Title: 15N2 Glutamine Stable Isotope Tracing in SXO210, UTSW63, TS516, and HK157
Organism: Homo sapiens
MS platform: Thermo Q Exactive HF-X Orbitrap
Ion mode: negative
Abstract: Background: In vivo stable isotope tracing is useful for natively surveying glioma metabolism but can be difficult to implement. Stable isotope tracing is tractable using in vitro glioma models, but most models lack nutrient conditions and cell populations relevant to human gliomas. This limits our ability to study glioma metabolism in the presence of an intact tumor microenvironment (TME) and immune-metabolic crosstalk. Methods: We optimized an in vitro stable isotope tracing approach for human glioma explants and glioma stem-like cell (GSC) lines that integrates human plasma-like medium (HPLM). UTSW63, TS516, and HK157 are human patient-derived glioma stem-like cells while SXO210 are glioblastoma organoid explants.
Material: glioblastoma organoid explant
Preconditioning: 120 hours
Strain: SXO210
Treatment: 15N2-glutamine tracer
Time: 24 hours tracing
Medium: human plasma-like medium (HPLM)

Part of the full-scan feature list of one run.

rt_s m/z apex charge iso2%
812 147.030 5.9e4 - -
812 90.010 4.3e4 - -
813 256.236 2.6e5 - -
813 204.970 1.1e5 - -
813 166.026 6.7e4 - -
813 78.919 4.9e4 - -
813 101.058 4.4e4 - -
813 262.976 4.3e4 - -
813 233.154 4.2e4 - -
813 154.950 4.1e4 - -
813 213.149 4.0e4 - -
814 311.168 2.3e5 - -
814 129.055 2.0e5 - -
814 124.007 2.0e5 - -
814 370.881 1.6e5 - -
814 138.019 1.2e5 - -
814 239.059 1.2e5 - -
814 344.958 9.3e4 - -
814 171.139 8.6e4 - -
814 510.876 7.6e4 - -
814 157.006 7.5e4 - -
814 166.063 7.5e4 - -
814 323.037 6.6e4 - -
814 408.891 5.5e4 - -
814 237.091 5.2e4 - -
814 150.002 4.7e4 - -
814 300.883 4.7e4 - -
815 329.924 1.2e5 - -
815 92.975 7.9e4 - -
815 96.977 6.8e4 - -
815 165.066 5.9e4 - -
815 136.040 5.5e4 - -
815 263.012 5.5e4 - -
815 318.921 4.6e4 - -
816 309.170 9.3e4 - -
816 84.991 7.1e4 - -
816 288.909 6.0e4 - -
816 119.038 5.6e4 - -
816 207.051 4.6e4 - -
816 360.991 4.4e4 - -
816 154.014 4.3e4 - -
816 165.897 4.3e4 - -
818 77.040 2.3e5 - -
818 165.004 1.9e5 - -
818 102.064 1.3e5 - -
818 223.028 1.1e5 - -
818 199.170 1.1e5 - -
818 178.972 1.0e5 - -
818 90.971 9.1e4 - -
818 215.980 4.5e4 - -
818 77.814 4.4e4 - -
819 121.054 3.6e5 - -
819 114.936 2.1e5 - -
819 227.201 1.0e5 - -
819 256.995 4.3e4 - -
819 170.833 4.1e4 - -
820 325.184 2.8e5 - -
820 265.148 2.2e5 - -
820 165.036 1.9e5 - -
821 121.005 3.1e5 - -
821 165.007 2.3e5 - -
821 142.020 1.6e5 - -
821 196.970 1.4e5 - -
822 343.994 1.7e5 - -
822 163.061 1.1e5 - -
822 194.910 1.0e5 - -
822 154.965 5.9e4 - -
822 215.067 5.8e4 - -
822 438.899 5.3e4 - -
822 199.134 5.1e4 - -
822 248.057 4.4e4 - -
822 79.957 4.3e4 - -
823 119.036 2.4e5 - -
823 407.901 2.2e5 - -
823 191.020 1.7e5 - -
823 238.994 8.4e4 - -
824 165.016 6.0e5 - -
824 534.887 6.6e4 - -
824 173.081 5.4e4 - -
824 162.020 4.7e4 - -
824 456.857 4.5e4 - -
824 154.087 4.3e4 - -
826 164.978 6.0e5 - -
826 76.970 2.0e5 - -
826 220.887 7.9e4 - -
826 389.891 6.5e4 - -
826 298.829 5.1e4 - -
827 210.931 2.0e5 - -
827 119.059 1.5e5 - -
827 147.946 9.4e4 - -
827 110.025 9.0e4 - -
827 292.946 6.6e4 - -
827 490.840 6.2e4 - -
827 116.071 6.1e4 - -
827 149.944 5.7e4 - -
827 269.248 5.7e4 - -
827 101.079 4.6e4 - -
827 109.942 4.1e4 - -
828 164.981 5.2e5 - -
828 165.002 2.2e5 - -
